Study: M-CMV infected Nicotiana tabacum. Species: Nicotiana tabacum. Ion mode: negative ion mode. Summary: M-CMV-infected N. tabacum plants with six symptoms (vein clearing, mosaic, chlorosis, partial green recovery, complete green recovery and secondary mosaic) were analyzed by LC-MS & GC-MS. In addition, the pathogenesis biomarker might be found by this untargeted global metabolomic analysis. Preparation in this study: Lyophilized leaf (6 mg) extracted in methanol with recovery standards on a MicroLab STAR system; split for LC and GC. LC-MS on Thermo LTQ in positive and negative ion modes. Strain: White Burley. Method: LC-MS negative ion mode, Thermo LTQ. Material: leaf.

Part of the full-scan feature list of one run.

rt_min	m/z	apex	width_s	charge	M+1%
6.24	929.1	5.5e2	5	-	-
6.25	175.1	1.5e3	7	-	-
6.25	840.9	1.2e3	5	-	-
6.25	904.7	6.5e2	4	-	-
6.25	893.5	5.8e2	3	-	-
6.26	243.0	1.8e3	11	-	-
6.26	777.2	1.4e3	4	-	-
6.26	898.6	1.1e3	3	-	-
6.26	315.4	7.0e2	8	-	-
6.26	927.6	6.7e2	4	-	-
6.27	924.2	1.5e3	4	1	79
6.27	188.1	9.8e2	11	-	-
6.27	204.3	5.5e2	4	-	-
6.27	938.7	5.4e2	3	-	-
6.27	982.6	5.3e2	3	-	-
6.28	103.0	4.1e3	29	-	-
6.28	172.2	1.8e3	9	-	-
6.28	191.1	1.1e3	16	-	-
6.28	277.1	6.4e2	6	-	-
6.28	867.2	2.1e3	3	-	-
6.28	160.1	1.0e3	4	-	-
6.28	671.2	7.7e2	3	-	-
6.29	846.1	1.0e3	2	-	-
6.29	796.2	5.5e2	3	-	-
6.30	144.3	3.3e3	6	-	-
6.30	356.8	1.3e3	9	-	-
6.30	221.0	9.2e2	17	-	-
6.30	440.2	6.6e2	4	-	-
6.30	954.3	5.5e2	2	-	-
6.31	401.0	1.8e3	7	1	17
6.31	506.9	5.1e2	4	-	-
6.31	217.1	5.0e2	14	-	-
6.31	409.9	4.6e2	3	-	-
6.32	250.2	1.5e3	21	-	-
6.32	264.7	1.4e3	4	-	-
6.32	286.6	1.1e3	6	-	-
6.32	128.1	8.8e2	22	-	-
6.32	285.1	4.9e2	4	-	-
6.32	371.9	4.8e2	7	-	-
6.33	148.1	1.7e3	28	-	-
6.33	126.3	1.0e3	5	-	-
6.33	272.5	9.5e2	3	-	-
6.33	287.0	5.8e2	6	-	-
6.33	364.8	5.7e2	4	-	-
6.33	362.1	5.4e2	5	-	-
6.33	204.0	4.8e2	6	-	-
6.33	246.1	4.7e2	5	-	-
6.33	228.9	3.2e3	9	-	-
6.33	162.1	1.9e3	25	-	-
6.33	250.8	1.9e3	6	-	-
6.33	272.8	1.0e3	13	-	-
6.33	220.3	9.3e2	13	-	-
6.33	831.8	9.1e2	3	-	-
6.33	484.7	8.7e2	5	-	-
6.33	378.7	8.7e2	5	1	33
6.33	417.0	7.5e2	6	-	-
6.33	440.7	7.3e2	8	-	-
6.33	492.6	5.1e2	5	-	-
6.33	425.0	4.7e2	6	-	-
6.33	244.1	4.6e2	18	-	-
6.33	312.4	4.6e2	4	-	-
6.33	304.4	4.5e2	5	-	-
6.34	251.0	1.7e3	9	-	-
6.34	316.5	8.2e2	7	-	-
6.34	267.1	7.0e2	20	-	-
6.34	347.9	5.4e2	4	-	-
6.35	114.1	1.5e3	23	-	-
6.35	278.5	7.2e2	6	-	-
6.36	178.2	1.4e3	20	-	-
6.36	212.1	1.2e3	28	-	-
6.36	265.0	1.0e3	4	-	-
6.36	230.0	9.0e2	18	-	-
6.36	456.7	4.6e2	2	-	-
6.37	134.1	2.4e3	27	-	-
6.37	130.1	1.3e3	30	-	-
6.37	386.9	1.0e3	4	1	31
6.37	264.2	9.9e2	11	-	-
6.37	329.2	7.3e2	4	-	-
6.37	364.2	6.8e2	10	-	-
6.37	394.9	6.8e2	8	-	-
6.37	330.6	5.9e2	7	-	-
6.37	247.0	5.6e2	16	-	-
6.37	203.0	5.6e2	23	-	-
6.38	160.2	8.1e2	5	-	-
6.38	320.7	6.4e2	7	-	-
6.38	470.3	4.6e2	3	-	-
6.38	379.1	4.6e2	6	-	-
6.39	343.1	5.3e2	4	-	-
6.39	252.2	5.2e2	10	-	-
6.39	348.3	4.7e2	6	-	-
6.39	234.3	4.6e2	9	-	-
6.40	146.0	3.8e3	22	-	-
6.40	182.1	1.9e3	16	-	-
6.40	156.2	1.0e3	9	-	-
6.40	259.0	6.6e2	13	-	-
6.40	402.9	4.9e2	7	-	-
6.41	328.3	8.1e2	3	-	-
6.41	210.1	8.0e2	21	-	-
6.41	236.2	7.4e2	6	-	-
6.42	198.1	1.3e3	21	-	-
6.42	195.0	8.7e2	13	-	-
6.42	270.6	6.0e2	5	-	-
6.42	358.6	4.8e2	5	-	-
6.43	388.9	5.3e2	9	-	-
6.43	312.9	5.1e2	14	-	-
6.44	88.2	2.6e3	15	-	-
6.44	153.0	1.7e3	29	-	-
6.44	118.1	1.5e3	21	-	-
6.44	200.1	8.0e2	23	-	-
6.44	209.0	7.8e2	25	-	-
6.44	208.1	6.2e2	20	-	-
6.45	144.2	2.5e3	14	-	-
6.45	316.5	6.1e2	3	-	-
6.45	350.7	5.8e2	9	-	-
6.46	211.0	1.5e3	19	-	-
6.46	231.0	9.5e2	20	-	-
6.46	206.2	8.7e2	18	-	-
6.46	266.9	8.2e2	9	-	-
6.46	242.2	8.2e2	3	-	-
6.46	176.1	6.9e2	24	-	-
6.46	110.1	5.5e2	24	-	-
6.47	206.9	2.0e3	20	-	-
6.47	86.2	7.4e2	13	-	-
6.47	258.5	6.8e2	5	-	-
6.47	300.7	6.1e2	5	1	32
6.47	194.0	5.5e2	12	-	-
6.47	350.5	4.8e2	4	-	-
6.48	373.0	5.5e2	3	-	-
6.49	170.1	1.5e3	18	-	-
6.49	316.7	7.5e2	5	-	-
6.50	160.2	1.0e3	9	-	-
6.52	96.4	1.9e3	3	-	-
6.54	236.7	2.0e3	23	-	-
6.55	192.8	1.9e3	27	-	-
6.55	204.2	5.1e2	27	-	-
6.56	239.0	7.5e2	25	-	-
6.56	215.1	5.2e2	25	-	-
6.57	192.3	1.5e3	7	-	-
6.57	222.1	1.2e3	3	-	-
6.61	236.1	8.0e2	6	-	-
6.67	88.2	2.0e3	10	-	-
6.70	311.1	4.9e2	3	-	-
6.72	278.5	7.9e2	17	-	-
6.74	254.3	1.6e3	6	-	-
6.75	96.3	1.4e3	3	-	-
6.76	111.1	1.4e3	4	-	-
6.79	86.4	1.3e3	31	-	-
6.80	192.2	5.2e2	7	-	-
6.81	178.2	1.1e3	5	-	-
6.82	88.3	1.7e3	3	-	-
6.86	278.6	7.2e2	9	-	-
7.03	278.6	6.9e2	4	-	-
7.04	222.1	9.6e2	3	-	-
7.07	282.3	4.5e2	5	-	-
7.16	222.1	1.1e3	5	-	-
7.22	86.3	7.9e2	11	-	-
7.25	300.7	4.7e2	5	-	-
7.27	178.2	1.1e3	5	-	-
7.31	222.0	7.0e2	5	-	-
7.38	317.5	6.9e2	9	-	-
